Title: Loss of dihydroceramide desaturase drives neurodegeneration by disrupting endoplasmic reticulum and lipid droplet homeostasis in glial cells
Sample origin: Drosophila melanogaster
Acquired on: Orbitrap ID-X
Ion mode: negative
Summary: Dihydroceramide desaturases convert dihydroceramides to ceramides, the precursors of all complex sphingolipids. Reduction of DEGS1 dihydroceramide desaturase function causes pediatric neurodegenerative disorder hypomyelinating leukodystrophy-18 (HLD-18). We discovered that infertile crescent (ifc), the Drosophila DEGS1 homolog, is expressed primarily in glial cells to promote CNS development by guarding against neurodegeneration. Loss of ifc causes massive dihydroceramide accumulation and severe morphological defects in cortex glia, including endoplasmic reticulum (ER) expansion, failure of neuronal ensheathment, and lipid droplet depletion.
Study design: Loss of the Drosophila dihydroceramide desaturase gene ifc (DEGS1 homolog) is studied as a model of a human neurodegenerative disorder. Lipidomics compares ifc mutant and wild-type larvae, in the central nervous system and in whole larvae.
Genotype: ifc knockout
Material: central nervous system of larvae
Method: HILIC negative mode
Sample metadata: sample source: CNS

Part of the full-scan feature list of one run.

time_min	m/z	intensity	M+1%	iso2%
12.02	92.022	7.6e3	-	-
12.02	114.936	6.3e3	-	-
12.02	121.029	5.9e3	-	-
12.02	114.020	5.8e3	-	-
12.02	118.051	4.7e3	-	-
12.02	116.025	4.4e3	-	-
12.02	107.025	4.1e3	-	-
12.02	136.051	3.6e3	-	-
12.02	94.030	2.7e3	-	-
12.02	85.029	2.6e3	-	-
12.02	132.057	2.5e3	-	-
12.02	139.051	2.4e3	-	-
12.02	122.024	2.1e3	-	-
12.02	401.851	2.1e3	-	-
12.05	98.025	2.0e4	-	-
12.05	105.936	1.2e4	-	-
12.05	166.054	1.0e4	-	-
12.05	96.970	1.0e4	-	-
12.05	134.047	9.1e3	-	-
12.05	214.937	7.6e3	-	-
12.05	126.903	6.1e3	-	-
12.05	132.020	5.6e3	-	-
12.05	125.900	5.5e3	-	-
12.05	78.959	5.2e3	-	-
12.05	103.040	5.1e3	-	-
12.05	111.020	4.2e3	-	-
12.05	172.063	3.9e3	-	-
12.05	137.036	3.6e3	-	-
12.05	120.057	3.5e3	-	-
12.05	76.970	3.4e3	-	-
12.05	162.031	3.2e3	-	-
12.05	88.004	3.1e3	-	-
12.05	154.942	2.9e3	-	-
12.05	111.056	2.8e3	-	-
12.05	127.051	2.6e3	-	-
12.05	115.040	2.4e3	-	-
12.05	107.050	2.2e3	-	-
12.05	298.865	2.1e3	-	-
12.05	74.993	2.1e3	-	-
12.09	83.025	2.2e4	-	-
12.09	82.030	1.1e4	-	-
12.09	141.021	9.6e3	-	-
12.09	121.041	9.5e3	-	-
12.09	93.019	5.1e3	-	-
12.09	94.993	4.1e3	-	-
12.09	158.036	4.1e3	-	-
12.09	142.051	3.8e3	-	-
12.09	100.040	3.3e3	-	-
12.09	194.906	3.3e3	-	-
12.09	118.041	3.1e3	-	-
12.09	452.832	3.0e3	-	-
12.09	98.967	2.6e3	-	-
12.09	350.921	2.2e3	-	-
12.09	96.960	2.0e3	-	-
12.12	86.975	1.5e4	-	-
12.12	101.024	6.1e3	-	-
12.12	96.009	3.8e3	-	-
12.18	218.921	1.7e4	-	-
12.18	114.056	4.9e3	-	-
12.18	143.108	2.3e3	-	-
12.21	92.025	7.8e3	-	-
12.21	294.894	5.0e3	-	-
12.21	122.025	2.9e3	-	-
12.21	103.015	2.3e3	-	-
12.24	228.927	2.7e4	-	-
12.24	162.957	1.9e4	-	-
12.24	824.720	1.1e4	32	-
12.24	665.780	6.9e3	-	-
12.24	128.980	6.3e3	-	-
12.24	652.789	6.2e3	-	-
12.24	76.970	6.1e3	-	-
12.24	123.971	5.7e3	-	-
12.24	118.051	5.5e3	-	-
12.24	453.850	5.4e3	-	-
12.24	111.020	5.3e3	-	-
12.24	95.980	5.2e3	-	-
12.24	111.056	3.9e3	-	-
12.24	268.915	3.4e3	-	-
12.24	81.991	3.1e3	-	-
12.24	280.895	3.0e3	-	-
12.24	136.040	2.9e3	-	-
12.24	124.983	2.8e3	-	-
12.24	601.806	2.1e3	-	-
12.27	256.927	2.4e4	-	-
12.27	293.920	2.1e4	-	-
12.27	400.856	2.1e4	-	-
12.27	484.852	2.0e4	-	-
12.27	277.925	2.0e4	-	-
12.27	296.919	1.5e4	-	-
12.27	237.932	1.4e4	-	-
12.27	373.867	1.3e4	-	-
12.27	364.878	1.2e4	-	-
12.27	227.948	1.2e4	-	-
12.27	163.994	1.1e4	-	-
12.27	178.051	1.1e4	20	-
12.27	393.864	9.6e3	-	-
12.27	135.045	9.3e3	-	-
12.27	96.987	9.1e3	-	-
12.27	270.943	8.7e3	-	-
12.27	340.881	8.3e3	-	-
